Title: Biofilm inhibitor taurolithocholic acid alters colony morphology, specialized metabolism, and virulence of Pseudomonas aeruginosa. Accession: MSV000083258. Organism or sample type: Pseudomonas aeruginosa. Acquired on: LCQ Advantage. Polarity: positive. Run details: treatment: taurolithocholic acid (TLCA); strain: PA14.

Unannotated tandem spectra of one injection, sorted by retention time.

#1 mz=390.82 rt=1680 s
	112.67 : 3
	148.88 : 100
	163.00 : 3
	166.02 : 2
	166.68 : 44
	180.54 : 3
	257.87 : 1
	258.78 : 1
	260.32 : 18
	278.01 : 2
	278.68 : 58

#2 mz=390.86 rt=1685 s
	111.68 : 1
	112.50 : 5
	148.90 : 100
	162.93 : 3
	166.66 : 47
	180.67 : 3
	258.90 : 2
	259.89 : 5
	260.51 : 16
	278.60 : 61

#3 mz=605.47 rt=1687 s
	278.51 : 2
	362.24 : 5
	369.50 : 5
	410.07 : 4
	418.33 : 4
	424.81 : 2
	425.49 : 22
	426.35 : 2
	427.94 : 1
	434.49 : 2
	437.03 : 3
	482.53 : 4
	493.05 : 54
	514.32 : 3
	549.11 : 100
	594.95 : 27
	595.89 : 3
	605.09 : 11

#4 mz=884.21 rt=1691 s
	374.93 : 6
	404.58 : 6
	412.76 : 20
	492.89 : 71
	493.92 : 9
	508.88 : 19
	510.07 : 35
	510.81 : 14
	511.71 : 7
	523.45 : 20
	524.24 : 100
	525.28 : 22
	672.23 : 7
	693.29 : 14
	707.94 : 8
	847.51 : 7
	848.20 : 6
	884.17 : 45

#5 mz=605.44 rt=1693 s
	361.70 : 3
	368.89 : 3
	369.76 : 7
	385.01 : 4
	408.97 : 3
	409.78 : 3
	418.39 : 10
	425.52 : 30
	436.92 : 9
	482.89 : 3
	493.07 : 59
	493.89 : 3
	514.25 : 5
	549.10 : 100
	549.77 : 6
	594.92 : 30
	595.96 : 3
	605.10 : 14

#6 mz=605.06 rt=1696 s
	250.48 : 8
	278.69 : 16
	313.55 : 10
	334.51 : 5
	369.56 : 7
	377.86 : 10
	409.82 : 11
	416.64 : 13
	417.32 : 4
	424.89 : 10
	425.53 : 37
	436.88 : 5
	439.62 : 7
	493.01 : 96
	549.05 : 100
	575.65 : 6
	594.82 : 68
	605.19 : 22

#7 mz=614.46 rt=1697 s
	210.36 : 19
	315.69 : 24
	322.25 : 14
	417.70 : 19
	434.41 : 12
	456.79 : 9
	458.11 : 14
	498.66 : 29
	499.69 : 12
	501.95 : 17
	516.69 : 8
	518.16 : 23
	532.26 : 13
	558.14 : 13
	568.90 : 100
	569.98 : 22
	575.99 : 11
	614.78 : 10

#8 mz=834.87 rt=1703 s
	250.83 : 62
	284.70 : 35
	285.45 : 18
	298.70 : 15
	299.42 : 29
	342.24 : 27
	354.57 : 60
	355.89 : 48
	358.00 : 33
	370.67 : 91
	428.75 : 100
	430.63 : 21
	444.87 : 61
	461.36 : 18
	504.56 : 28
	711.23 : 18
	823.67 : 33
	835.10 : 74

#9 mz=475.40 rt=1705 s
	316.79 : 19
	333.67 : 5
	334.52 : 84
	335.45 : 12
	350.70 : 14
	352.08 : 100
	353.31 : 31
	362.61 : 42
	363.98 : 12
	366.34 : 11
	367.53 : 6
	370.01 : 7
	375.76 : 6
	379.06 : 8
	380.07 : 72
	380.80 : 23
	394.05 : 13
	418.88 : 7

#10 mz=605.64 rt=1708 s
	250.18 : 4
	278.76 : 2
	354.01 : 3
	369.53 : 5
	410.25 : 9
	418.84 : 5
	425.31 : 5
	426.48 : 2
	436.90 : 7
	482.81 : 2
	489.55 : 2
	493.15 : 49
	494.04 : 4
	549.18 : 100
	587.30 : 2
	594.97 : 14
	596.06 : 2
	606.03 : 6

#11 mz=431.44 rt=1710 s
	200.72 : 27
	297.16 : 96
	319.52 : 23
	340.79 : 28
	342.42 : 73
	348.50 : 24
	351.41 : 49
	360.59 : 33
	369.06 : 25
	374.56 : 36
	381.21 : 38
	385.00 : 28
	388.83 : 34
	401.73 : 67
	403.50 : 100
	408.98 : 26
	412.86 : 22
	415.29 : 39

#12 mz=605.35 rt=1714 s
	297.80 : 4
	354.62 : 4
	360.76 : 4
	362.36 : 7
	369.73 : 4
	409.75 : 5
	410.90 : 6
	417.55 : 8
	418.62 : 14
	425.68 : 12
	436.98 : 7
	492.97 : 93
	549.15 : 100
	573.20 : 3
	587.10 : 3
	594.95 : 50
	596.07 : 18
	605.11 : 12

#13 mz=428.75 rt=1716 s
	122.97 : 13
	226.56 : 7
	230.73 : 10
	300.85 : 7
	312.00 : 42
	316.74 : 7
	333.48 : 35
	358.49 : 75
	367.83 : 11
	368.56 : 8
	375.20 : 21
	382.91 : 20
	397.20 : 24
	410.07 : 30
	411.05 : 40
	416.10 : 11
	419.99 : 100
	428.98 : 31

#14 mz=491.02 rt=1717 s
	248.54 : 4
	265.96 : 8
	266.61 : 59
	283.07 : 5
	284.49 : 4
	320.96 : 4
	377.76 : 8
	378.68 : 100
	402.42 : 2
	409.39 : 8
	410.65 : 7
	418.52 : 8
	446.79 : 5
	473.70 : 3
	474.42 : 6
	479.05 : 4
	487.88 : 2
	491.10 : 12

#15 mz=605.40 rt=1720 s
	351.44 : 3
	354.05 : 7
	357.75 : 3
	362.40 : 6
	410.19 : 20
	417.89 : 5
	418.56 : 6
	426.05 : 7
	436.96 : 7
	462.96 : 5
	482.51 : 4
	483.57 : 6
	492.96 : 79
	493.61 : 14
	549.24 : 100
	594.91 : 57
	595.93 : 14
	605.08 : 6

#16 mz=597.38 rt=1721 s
	177.80 : 12
	186.36 : 11
	242.43 : 15
	298.29 : 48
	305.27 : 15
	353.53 : 35
	354.69 : 67
	361.30 : 15
	372.48 : 18
	409.61 : 23
	410.54 : 19
	466.64 : 42
	484.33 : 28
	485.23 : 18
	541.09 : 91
	541.81 : 16
	578.98 : 100
	580.01 : 34

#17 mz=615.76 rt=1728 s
	303.68 : 14
	315.46 : 17
	319.36 : 16
	323.05 : 27
	346.74 : 18
	372.41 : 15
	426.07 : 28
	427.79 : 34
	456.78 : 22
	458.51 : 39
	502.93 : 21
	518.07 : 26
	558.94 : 25
	559.83 : 15
	570.09 : 51
	570.86 : 100
	571.99 : 18
	616.13 : 29

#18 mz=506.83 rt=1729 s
	194.86 : 16
	281.31 : 24
	282.89 : 18
	364.83 : 27
	374.09 : 35
	379.28 : 35
	393.77 : 25
	394.61 : 16
	450.52 : 20
	456.80 : 19
	460.67 : 37
	462.47 : 18
	474.27 : 19
	476.67 : 22
	478.30 : 46
	490.25 : 16
	491.16 : 100
	507.19 : 36

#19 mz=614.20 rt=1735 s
	196.01 : 8
	203.24 : 9
	259.03 : 11
	344.61 : 8
	361.91 : 11
	386.36 : 8
	388.56 : 7
	390.81 : 26
	418.90 : 11
	423.31 : 15
	426.82 : 12
	456.72 : 23
	498.75 : 15
	500.70 : 11
	506.89 : 7
	531.94 : 9
	568.93 : 100
	576.54 : 12

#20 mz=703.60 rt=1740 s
	226.78 : 71
	400.35 : 6
	429.67 : 53
	446.80 : 29
	507.99 : 30
	572.83 : 24
	591.02 : 100
	637.49 : 10
	643.50 : 74
	676.55 : 32
	695.19 : 18

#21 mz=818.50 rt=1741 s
	396.49 : 20
	413.16 : 20
	427.80 : 23
	429.17 : 18
	471.08 : 38
	508.20 : 87
	519.91 : 27
	566.02 : 46
	603.61 : 14
	622.39 : 97
	623.64 : 61
	662.19 : 59
	706.89 : 72
	772.24 : 100
	787.62 : 24
	799.33 : 25
	800.22 : 75
	801.09 : 22

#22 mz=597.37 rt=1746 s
	242.55 : 38
	249.55 : 20
	298.57 : 91
	328.29 : 21
	354.51 : 72
	361.76 : 14
	371.81 : 17
	401.93 : 16
	410.49 : 46
	448.58 : 19
	466.63 : 56
	480.83 : 13
	483.53 : 30
	484.64 : 39
	541.05 : 100
	578.91 : 59
	580.05 : 28
	591.64 : 11

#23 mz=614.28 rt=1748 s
	200.52 : 6
	278.69 : 13
	311.43 : 9
	341.09 : 7
	344.68 : 13
	390.62 : 12
	398.39 : 6
	418.68 : 8
	420.56 : 6
	456.71 : 23
	498.59 : 18
	549.37 : 8
	557.05 : 11
	558.05 : 20
	568.84 : 100
	569.92 : 20
	575.87 : 11
	614.13 : 20

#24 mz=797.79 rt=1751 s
	559.80 : 31
	657.21 : 76
	684.59 : 9
	686.34 : 13
	746.88 : 51
	785.20 : 14
	788.28 : 100
	794.47 : 45
	797.81 : 9

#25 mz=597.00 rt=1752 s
	242.42 : 24
	249.58 : 24
	278.71 : 14
	297.48 : 14
	298.45 : 42
	336.85 : 13
	354.01 : 37
	354.64 : 21
	372.42 : 15
	409.76 : 19
	439.49 : 15
	466.79 : 41
	483.54 : 38
	484.59 : 52
	541.05 : 59
	578.90 : 100
	593.78 : 12
	596.90 : 11

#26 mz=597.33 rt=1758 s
	177.55 : 11
	186.58 : 25
	242.42 : 26
	297.05 : 11
	298.55 : 28
	345.76 : 15
	354.42 : 76
	372.71 : 12
	410.44 : 26
	466.73 : 48
	480.44 : 11
	483.60 : 22
	484.96 : 35
	541.09 : 100
	578.97 : 74
	579.82 : 16
	594.30 : 12
	595.68 : 31

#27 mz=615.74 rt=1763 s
	249.66 : 15
	278.25 : 15
	307.95 : 13
	320.69 : 21
	346.85 : 18
	371.75 : 13
	390.68 : 15
	407.95 : 12
	415.49 : 13
	427.65 : 14
	458.75 : 29
	502.64 : 39
	559.05 : 29
	568.85 : 30
	569.90 : 48
	570.96 : 100
	571.93 : 19
	598.11 : 12

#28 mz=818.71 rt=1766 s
	359.80 : 32
	401.88 : 23
	508.60 : 65
	544.37 : 22
	580.72 : 30
	670.14 : 77
	675.60 : 47
	676.28 : 31
	714.92 : 27
	742.48 : 75
	751.31 : 36
	754.43 : 44
	769.45 : 25
	771.26 : 29
	800.10 : 22
	804.15 : 18
	807.11 : 68
	818.50 : 100

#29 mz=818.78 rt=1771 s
	354.93 : 9
	356.28 : 9
	479.22 : 49
	518.12 : 40
	527.67 : 44
	598.89 : 24
	608.66 : 14
	623.17 : 37
	745.12 : 10
	773.04 : 32
	787.14 : 34
	801.48 : 100
	818.44 : 55

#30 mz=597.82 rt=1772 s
	242.69 : 9
	298.36 : 41
	336.66 : 7
	354.28 : 54
	354.99 : 17
	361.46 : 11
	402.21 : 13
	410.67 : 30
	417.68 : 12
	466.81 : 17
	467.69 : 10
	484.42 : 11
	485.09 : 34
	541.14 : 100
	578.97 : 31
	580.03 : 11
	585.70 : 8
	596.00 : 9

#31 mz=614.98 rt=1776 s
	194.54 : 16
	203.27 : 16
	256.83 : 9
	279.00 : 12
	315.92 : 13
	362.42 : 12
	390.78 : 13
	419.53 : 12
	427.53 : 12
	456.90 : 35
	502.29 : 32
	518.17 : 6
	558.04 : 65
	559.25 : 10
	568.98 : 100
	569.99 : 31
	571.05 : 18
	615.17 : 9

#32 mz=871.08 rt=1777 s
	385.54 : 37
	480.26 : 13
	481.58 : 100
	497.00 : 66
	498.56 : 43
	524.29 : 16
	596.08 : 66
	642.61 : 46
	675.31 : 75
	707.40 : 31
	740.99 : 94
	757.94 : 21
	824.97 : 73
	840.50 : 43
	870.97 : 68

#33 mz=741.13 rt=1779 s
	387.09 : 11
	467.17 : 14
	481.10 : 10
	486.10 : 90
	495.96 : 48
	550.73 : 17
	589.08 : 29
	593.84 : 17
	628.88 : 100
	637.26 : 42
	645.87 : 5
	660.78 : 32
	673.23 : 6
	687.59 : 26
	722.51 : 32
	725.21 : 16
	741.21 : 46

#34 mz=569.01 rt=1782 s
	282.80 : 20
	299.64 : 69
	374.77 : 19
	379.05 : 31
	386.66 : 28
	410.57 : 20
	411.39 : 34
	419.18 : 42
	442.91 : 20
	454.04 : 19
	457.09 : 83
	468.44 : 49
	493.00 : 45
	510.30 : 49
	519.11 : 31
	550.82 : 54
	551.89 : 100
	569.10 : 54

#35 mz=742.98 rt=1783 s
	416.62 : 54
	429.40 : 27
	477.98 : 53
	515.56 : 19
	547.52 : 25
	551.32 : 25
	560.45 : 55
	613.03 : 53
	614.39 : 30
	630.84 : 30
	633.00 : 16
	682.17 : 15
	683.90 : 100
	711.02 : 28
	717.34 : 49
	722.85 : 30
	723.84 : 22
	743.25 : 91

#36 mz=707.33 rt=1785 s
	316.15 : 3
	450.96 : 6
	482.39 : 14
	511.79 : 3
	593.90 : 11
	594.98 : 13
	596.26 : 2
	643.51 : 13
	648.26 : 4
	661.62 : 1
	683.61 : 11
	689.40 : 2
	693.35 : 7
	707.10 : 100

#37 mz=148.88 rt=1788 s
	116.61 : 100
	120.77 : 5
	130.67 : 4
	131.53 : 5
	132.89 : 11
	134.51 : 22
	146.93 : 12
	148.73 : 84

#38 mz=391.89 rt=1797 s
	112.49 : 3
	148.91 : 95
	149.91 : 2
	165.97 : 2
	166.72 : 38
	167.68 : 2
	258.89 : 3
	260.41 : 35
	277.23 : 2
	278.63 : 100
	279.80 : 2

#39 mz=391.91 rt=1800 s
	112.49 : 4
	148.88 : 100
	149.97 : 1
	162.95 : 1
	166.68 : 50
	259.58 : 7
	260.32 : 32
	277.82 : 2
	278.65 : 95
	279.72 : 1

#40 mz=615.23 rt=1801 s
	314.07 : 17
	344.69 : 10
	371.55 : 21
	390.85 : 24
	406.33 : 10
	427.83 : 14
	434.42 : 19
	435.64 : 15
	456.74 : 25
	501.86 : 18
	502.82 : 15
	556.22 : 12
	557.94 : 21
	558.65 : 24
	568.92 : 100
	569.99 : 94
	570.97 : 31
	596.59 : 11
